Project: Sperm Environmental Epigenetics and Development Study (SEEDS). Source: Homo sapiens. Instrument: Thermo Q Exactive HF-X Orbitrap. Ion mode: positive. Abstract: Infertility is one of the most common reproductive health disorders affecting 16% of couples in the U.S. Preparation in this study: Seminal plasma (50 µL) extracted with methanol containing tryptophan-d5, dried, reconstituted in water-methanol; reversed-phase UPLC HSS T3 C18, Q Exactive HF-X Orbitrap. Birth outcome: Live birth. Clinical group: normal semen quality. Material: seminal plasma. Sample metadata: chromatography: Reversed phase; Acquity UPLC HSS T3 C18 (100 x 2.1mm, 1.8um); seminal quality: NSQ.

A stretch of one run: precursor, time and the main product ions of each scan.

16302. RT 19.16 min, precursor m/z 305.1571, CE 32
51.9403 / 113
67.9350 / 194
201.8653 / 207
202.8733 / 544
203.8799 / 176
216.8902 / 85
218.8683 / 590
219.8748 / 226
220.8839 / 829
221.8850 / 95
234.8996 / 118
242.9044 / 106
290.9616 / 219
305.1578 / 1000

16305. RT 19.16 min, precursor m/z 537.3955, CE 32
71.0853 / 9
145.0096 / 8
398.9128 / 8
537.3954 / 1000

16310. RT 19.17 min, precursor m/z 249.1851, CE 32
96.9382 / 37
115.0744 / 19
146.9733 / 40
147.9919 / 40
163.0392 / 15
170.9950 / 15
189.0064 / 34
203.8795 / 16
209.8785 / 20
218.8691 / 15
220.9466 / 18
227.9533 / 35
233.1537 / 91
249.1861 / 1000

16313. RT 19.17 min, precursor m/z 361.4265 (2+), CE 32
80.9484 / 448
90.9769 / 497
186.9849 / 807
190.8739 / 348
208.8851 / 340
245.0492 / 499
312.9800 / 429
314.8987 / 324
332.9045 / 950
342.9915 / 460
346.9296 / 1000
349.4085 / 663
349.9108 / 468
353.6809 / 297

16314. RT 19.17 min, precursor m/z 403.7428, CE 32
129.0185 / 516
185.0836 / 500
218.8664 / 704
220.8820 / 460
284.2701 / 599
342.8863 / 1000
359.1721 / 675
360.9013 / 630

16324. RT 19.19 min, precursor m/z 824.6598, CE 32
184.0742 / 12
203.0535 / 10
206.1431 / 9
314.0856 / 6
644.6002 / 11
662.5936 / 7
824.6589 / 1000

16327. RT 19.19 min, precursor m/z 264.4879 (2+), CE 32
96.9380 / 110
128.9638 / 71
146.9747 / 195
220.4438 / 201
220.9443 / 72
227.4517 / 1000
227.9521 / 338
229.4484 / 86
234.4592 / 460
234.9596 / 160
236.4570 / 417
236.9577 / 151
243.4651 / 141
289.9177 / 155

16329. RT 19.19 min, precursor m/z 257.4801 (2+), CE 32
67.9350 / 143
80.9478 / 148
125.0262 / 436
140.0685 / 142
180.9609 / 740
194.9769 / 446
196.9577 / 606
202.8855 / 448
210.9725 / 1000
217.8815 / 261
218.8826 / 320
219.8810 / 173
224.9877 / 402
227.4530 / 234

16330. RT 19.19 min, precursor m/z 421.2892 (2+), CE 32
80.9482 / 45
86.0963 / 146
124.9996 / 52
155.0111 / 47
184.0735 / 1000
195.0691 / 43
236.2363 / 114
256.0035 / 70
259.0021 / 70
264.2678 / 174
411.7863 / 207
412.2866 / 132
412.7835 / 265
640.5052 / 47

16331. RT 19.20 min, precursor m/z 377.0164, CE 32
202.8735 / 198
218.8676 / 128
278.9441 / 180
296.9534 / 240
316.9570 / 189
321.3768 / 233
328.4007 / 196
337.4059 / 161
340.4031 / 343
348.4110 / 146
348.9126 / 137
349.4082 / 1000
349.9071 / 160
358.4156 / 166

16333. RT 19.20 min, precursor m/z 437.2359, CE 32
64.9777 / 19
88.9669 / 16
184.0714 / 21
203.8805 / 33
302.8091 / 23
424.2342 / 19
437.2349 / 1000

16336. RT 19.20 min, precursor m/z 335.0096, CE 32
80.9478 / 367
91.0537 / 257
190.8726 / 220
200.8761 / 629
202.8766 / 224
215.1262 / 308
216.8720 / 798
218.8849 / 694
222.8812 / 237
288.9665 / 718
302.7954 / 328
303.1431 / 1000
306.9789 / 821
320.9266 / 536

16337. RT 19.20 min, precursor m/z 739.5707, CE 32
57.0705 / 16
100.9397 / 18
120.9665 / 33
164.0090 / 40
203.0545 / 30
245.2477 / 14
302.7980 / 22
696.4891 / 26
739.5692 / 1000

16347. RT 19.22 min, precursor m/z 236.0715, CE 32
51.9405 / 197
83.9299 / 135
90.9766 / 131
106.9437 / 145
106.9638 / 202
107.9617 / 1000
108.9593 / 312
125.9716 / 386
130.9437 / 148
174.0060 / 823
175.9969 / 209
176.0222 / 464
208.0466 / 171
221.9558 / 175

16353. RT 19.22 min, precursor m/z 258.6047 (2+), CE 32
67.9347 / 52
167.0191 / 51
185.0299 / 158
197.0305 / 127
201.8674 / 52
203.8826 / 66
215.0402 / 768
217.8819 / 83
218.8668 / 228
219.8777 / 76
220.8823 / 67
227.0521 / 91
231.0371 / 51
245.0507 / 1000

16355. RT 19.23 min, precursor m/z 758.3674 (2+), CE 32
184.0734 / 893
291.8065 / 106
405.8754 / 152
435.9242 / 119
439.9177 / 362
453.9275 / 139
584.9024 / 142
594.9004 / 189
596.8975 / 276
598.8922 / 1000
599.8918 / 308
612.9010 / 298
916.8454 / 254
917.8375 / 132

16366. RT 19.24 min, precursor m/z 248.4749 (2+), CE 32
96.9374 / 182
146.9753 / 339
147.9902 / 280
159.0641 / 368
186.0072 / 194
188.0217 / 459
189.0060 / 197
220.4449 / 443
227.4514 / 1000
227.9533 / 315
229.4496 / 199
234.0290 / 267
236.4552 / 437
289.9182 / 230

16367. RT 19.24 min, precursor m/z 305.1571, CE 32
51.9403 / 115
67.9351 / 195
201.8657 / 230
202.8733 / 569
203.8800 / 167
216.8896 / 85
218.8682 / 656
219.8752 / 227
220.8839 / 828
221.8843 / 85
234.8993 / 131
242.9057 / 108
290.9621 / 250
305.1580 / 1000

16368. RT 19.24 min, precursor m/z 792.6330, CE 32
80.9480 / 8
86.0960 / 9
88.0636 / 35
88.0765 / 12
120.9661 / 16
164.0086 / 19
184.0724 / 58
198.1405 / 10
198.1770 / 10
302.7616 / 8
336.0630 / 8
612.5654 / 10
651.5255 / 10
792.6331 / 1000

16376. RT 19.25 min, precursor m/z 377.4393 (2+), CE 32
278.9442 / 185
296.9538 / 180
316.9594 / 129
321.3791 / 145
328.4017 / 128
340.3993 / 331
340.9063 / 144
348.9154 / 116
349.4081 / 1000
349.9071 / 550
356.4132 / 249
356.9202 / 115
358.4182 / 271
358.9120 / 114

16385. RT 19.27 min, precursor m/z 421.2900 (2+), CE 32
80.9480 / 39
86.0965 / 150
104.1065 / 40
124.9997 / 63
184.0733 / 1000
236.2374 / 178
256.0038 / 94
259.0024 / 58
264.2685 / 70
341.2654 / 45
411.7838 / 250
412.2881 / 89
412.7852 / 318
478.3282 / 42

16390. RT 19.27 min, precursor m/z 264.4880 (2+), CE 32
96.9376 / 93
128.9641 / 87
146.9745 / 176
220.4435 / 240
220.9440 / 89
227.4515 / 1000
227.9516 / 335
229.4495 / 107
234.4598 / 478
234.9600 / 177
236.4569 / 429
236.9563 / 158
243.4650 / 167
289.9192 / 158

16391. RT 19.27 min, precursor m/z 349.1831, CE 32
64.9774 / 12
80.9478 / 13
82.9438 / 10
139.0164 / 17
200.8784 / 59
216.8743 / 58
218.8922 / 64
268.9882 / 11
272.9804 / 67
290.8727 / 10
302.9466 / 69
320.9587 / 97
338.9663 / 13
349.1831 / 1000

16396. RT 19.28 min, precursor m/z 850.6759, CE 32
203.0532 / 10
670.6083 / 11
688.6229 / 5
850.6747 / 1000

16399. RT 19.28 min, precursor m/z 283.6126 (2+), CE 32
57.9349 / 486
80.9478 / 378
89.0594 / 532
133.0854 / 485
154.9486 / 432
154.9823 / 410
180.0323 / 414
195.9118 / 581
197.8763 / 619
215.8861 / 417
227.8866 / 1000
236.9211 / 336
268.8761 / 355
268.9673 / 374

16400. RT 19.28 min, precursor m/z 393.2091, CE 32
80.9477 / 15
115.8535 / 14
202.8664 / 16
271.2809 / 14
295.3152 / 19
302.8156 / 20
349.4087 / 19
353.1765 / 31
353.6788 / 31
393.2071 / 1000

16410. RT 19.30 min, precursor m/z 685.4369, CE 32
143.1263 / 5
184.0739 / 16
451.3394 / 5
685.4353 / 1000

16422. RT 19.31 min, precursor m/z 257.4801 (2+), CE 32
125.0269 / 417
180.9613 / 802
182.9404 / 144
194.9772 / 400
196.9566 / 604
202.8844 / 411
203.8811 / 173
210.9714 / 1000
217.8823 / 302
218.8822 / 357
219.8815 / 177
224.9876 / 306
227.4538 / 199
243.0003 / 182

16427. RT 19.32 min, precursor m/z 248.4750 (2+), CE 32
96.9379 / 164
146.9743 / 343
147.9906 / 211
159.0659 / 354
186.0068 / 154
188.0218 / 543
189.0074 / 196
220.4441 / 452
227.4511 / 1000
227.9501 / 358
233.1552 / 154
234.0286 / 281
236.4546 / 358
289.9183 / 214

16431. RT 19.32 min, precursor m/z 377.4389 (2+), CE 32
218.8680 / 116
278.9430 / 114
296.9522 / 171
321.3768 / 137
328.4003 / 215
328.9026 / 129
340.4017 / 315
340.9056 / 186
347.4111 / 120
348.9101 / 145
349.4080 / 1000
349.9077 / 424
356.4184 / 185
358.4152 / 213

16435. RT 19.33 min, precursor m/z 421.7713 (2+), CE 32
86.0965 / 166
125.0001 / 67
184.0735 / 1000
185.0771 / 43
259.0008 / 72
262.2534 / 50
318.1708 / 44
336.1841 / 64
337.1834 / 92
355.1909 / 43
412.2866 / 97
412.7839 / 377
413.2842 / 150
506.3595 / 170

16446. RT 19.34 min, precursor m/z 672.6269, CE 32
168.1403 / 9
672.6269 / 1000

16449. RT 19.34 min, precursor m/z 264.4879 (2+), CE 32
96.9378 / 89
128.9642 / 90
146.9742 / 189
218.4464 / 81
220.4436 / 237
227.4515 / 1000
227.9517 / 313
229.4488 / 115
234.4592 / 427
234.9601 / 153
236.4567 / 416
236.9554 / 116
243.4648 / 168
289.9175 / 149

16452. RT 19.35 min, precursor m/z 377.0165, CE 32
202.8740 / 224
218.8693 / 160
278.9435 / 267
296.9518 / 326
312.3727 / 140
316.9596 / 153
321.3809 / 227
328.3983 / 298
340.4053 / 279
348.4107 / 346
348.9157 / 321
349.4074 / 1000
356.4159 / 176
358.4133 / 305

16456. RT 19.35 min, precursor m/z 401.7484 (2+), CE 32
57.0701 / 773
71.0859 / 539
81.0703 / 277
83.0855 / 285
85.1011 / 354
95.0850 / 572
97.1010 / 265
213.9508 / 376
215.9566 / 631
216.9536 / 1000
271.9842 / 835
272.9821 / 289
283.2641 / 362
605.5447 / 264

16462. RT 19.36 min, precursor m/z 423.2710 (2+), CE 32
86.0964 / 409
124.9999 / 142
163.0156 / 186
184.0735 / 773
185.0771 / 94
302.8040 / 81
338.1736 / 79
340.1789 / 544
398.2803 / 75
413.7844 / 283
447.2953 / 79
506.3604 / 1000
507.3639 / 223
508.3723 / 81

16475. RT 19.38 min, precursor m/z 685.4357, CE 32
127.8542 / 8
184.0743 / 33
276.7842 / 8
302.7752 / 11
685.4347 / 1000

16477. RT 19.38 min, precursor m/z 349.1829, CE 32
67.9348 / 9
139.0151 / 20
200.8802 / 57
214.8945 / 12
216.8754 / 37
218.8916 / 55
220.8870 / 11
232.9021 / 12
272.9825 / 70
302.8266 / 12
302.9464 / 78
320.9595 / 99
338.9731 / 10
349.1829 / 1000

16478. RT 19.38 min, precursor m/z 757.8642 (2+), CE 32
184.0734 / 737
374.7299 / 118
405.8728 / 173
435.9216 / 146
439.9156 / 336
453.9273 / 123
584.9009 / 125
594.9093 / 170
596.8981 / 284
598.8913 / 1000
599.8967 / 249
612.9021 / 291
757.8660 / 534
916.8498 / 213

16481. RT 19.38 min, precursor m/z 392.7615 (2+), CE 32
98.2952 / 199
105.0339 / 249
136.9304 / 204
149.0228 / 613
149.0611 / 1000
266.9825 / 570
270.2789 / 554
283.9387 / 248
346.9359 / 227
352.6786 / 641
353.1762 / 246
353.6785 / 294
359.9510 / 266
477.2237 / 356

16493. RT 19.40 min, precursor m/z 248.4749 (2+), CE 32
115.0754 / 151
146.9745 / 429
147.9925 / 283
159.0654 / 391
186.0065 / 204
188.0219 / 510
189.0079 / 241
220.4445 / 405
227.4518 / 1000
227.9521 / 291
229.4496 / 222
234.0286 / 315
236.4563 / 415
289.9184 / 280

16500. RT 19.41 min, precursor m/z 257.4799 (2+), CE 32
67.9350 / 160
80.9472 / 163
125.0264 / 381
166.9459 / 164
180.9613 / 741
194.9776 / 422
196.9557 / 672
202.8856 / 427
210.9718 / 1000
217.8819 / 267
218.8832 / 342
224.9863 / 369
227.4521 / 228
242.9994 / 196

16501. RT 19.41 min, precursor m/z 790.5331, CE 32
60.0811 / 17
86.0964 / 95
87.1001 / 14
124.9383 / 15
124.9999 / 73
167.9791 / 24
184.0734 / 1000
185.0767 / 161
186.0785 / 21
790.5390 / 31

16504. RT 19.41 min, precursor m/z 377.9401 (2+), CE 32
321.3771 / 139
328.4025 / 180
340.4047 / 329
340.9062 / 178
341.4023 / 120
347.4153 / 133
349.4084 / 1000
349.9090 / 829
350.1626 / 117
350.4077 / 269
356.4165 / 257
356.9200 / 162
358.4146 / 286
358.9159 / 118

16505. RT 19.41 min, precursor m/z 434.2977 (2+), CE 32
86.0965 / 136
125.0005 / 56
184.0736 / 1000
237.0784 / 42
256.0051 / 63
258.9999 / 44
262.2529 / 54
264.2681 / 152
273.9994 / 26
424.7932 / 221
425.2962 / 97
425.7937 / 258
434.2988 / 78
684.5299 / 34

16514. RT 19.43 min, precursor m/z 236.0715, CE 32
51.9404 / 179
83.9301 / 172
105.0345 / 163
106.9443 / 138
106.9641 / 224
107.9616 / 1000
108.9594 / 320
125.9718 / 392
130.9434 / 136
174.0060 / 886
175.9971 / 210
176.0226 / 509
207.9686 / 145
208.0517 / 187

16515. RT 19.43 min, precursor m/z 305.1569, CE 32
51.9402 / 121
67.9350 / 211
201.8655 / 260
202.8736 / 702
203.8797 / 175
216.8903 / 102
218.8681 / 643
219.8745 / 220
220.8840 / 775
230.8660 / 78
234.9003 / 130
242.9050 / 122
290.9622 / 272
305.1580 / 1000

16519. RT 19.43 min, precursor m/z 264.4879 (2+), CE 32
96.9377 / 101
128.9644 / 71
146.9744 / 197
218.4464 / 78
220.4441 / 225
227.4515 / 1000
227.9521 / 323
229.4484 / 108
234.4592 / 452
234.9603 / 150
236.4568 / 427
236.9566 / 141
243.4654 / 136
289.9174 / 156

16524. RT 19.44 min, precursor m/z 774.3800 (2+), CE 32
184.0735 / 1000
439.9154 / 145
453.9275 / 48
584.9102 / 85
596.8936 / 48
598.8908 / 323
599.8935 / 99
612.8862 / 56
632.5701 / 187
633.5668 / 56
650.5873 / 174
757.8672 / 132
758.8696 / 56
916.8464 / 84

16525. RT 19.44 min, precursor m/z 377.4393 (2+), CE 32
278.9409 / 101
296.9544 / 188
321.3763 / 121
328.4011 / 134
331.4003 / 125
337.4057 / 101
340.4025 / 303
340.9042 / 137
348.9098 / 112
349.4078 / 1000
349.9079 / 499
356.4150 / 210
358.4136 / 221
358.9160 / 149

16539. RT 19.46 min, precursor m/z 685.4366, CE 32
65.8999 / 8
81.0704 / 8
184.0736 / 16
302.7855 / 18
452.8907 / 10
670.4271 / 12
681.5524 / 10
685.4343 / 1000

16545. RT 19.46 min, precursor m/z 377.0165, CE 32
202.8756 / 212
278.9432 / 207
296.9534 / 306
316.9607 / 165
321.3805 / 210
328.4037 / 261
337.4084 / 200
340.4038 / 446
348.4108 / 422
348.9121 / 193
349.4080 / 1000
349.9125 / 164
356.4166 / 166
358.4155 / 244

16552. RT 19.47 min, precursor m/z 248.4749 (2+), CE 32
99.0440 / 189
146.9739 / 350
147.9918 / 333
159.0649 / 430
186.0083 / 283
188.0220 / 561
189.0080 / 251
220.4453 / 468
227.4513 / 1000
227.9497 / 338
234.0304 / 317
236.4563 / 455
236.9581 / 225
289.9201 / 297

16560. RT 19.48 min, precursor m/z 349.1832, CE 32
64.9770 / 14
80.9484 / 11
139.0157 / 20
196.9725 / 11
200.8792 / 62
201.8852 / 10
214.8953 / 14
216.8733 / 58
218.8909 / 59
232.9060 / 10
272.9832 / 82
302.9453 / 76
320.9594 / 102
349.1829 / 1000

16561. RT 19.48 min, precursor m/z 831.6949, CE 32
60.0811 / 15
86.0964 / 87
104.1070 / 12
125.0001 / 64
184.0735 / 1000

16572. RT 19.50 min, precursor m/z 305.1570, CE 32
51.9403 / 110
67.9350 / 204
201.8657 / 239
202.8733 / 550
203.8792 / 171
216.8898 / 87
218.8682 / 640
219.8752 / 228
220.8839 / 867
221.8845 / 83
234.8995 / 145
242.9050 / 108
290.9618 / 255
305.1579 / 1000

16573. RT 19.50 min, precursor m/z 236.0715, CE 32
51.9404 / 158
106.9437 / 158
106.9639 / 244
107.9617 / 1000
108.9593 / 294
125.9719 / 387
127.9679 / 154
130.9431 / 140
174.0062 / 925
175.9978 / 246
176.0226 / 432
207.9677 / 153
208.0505 / 168
221.9562 / 150
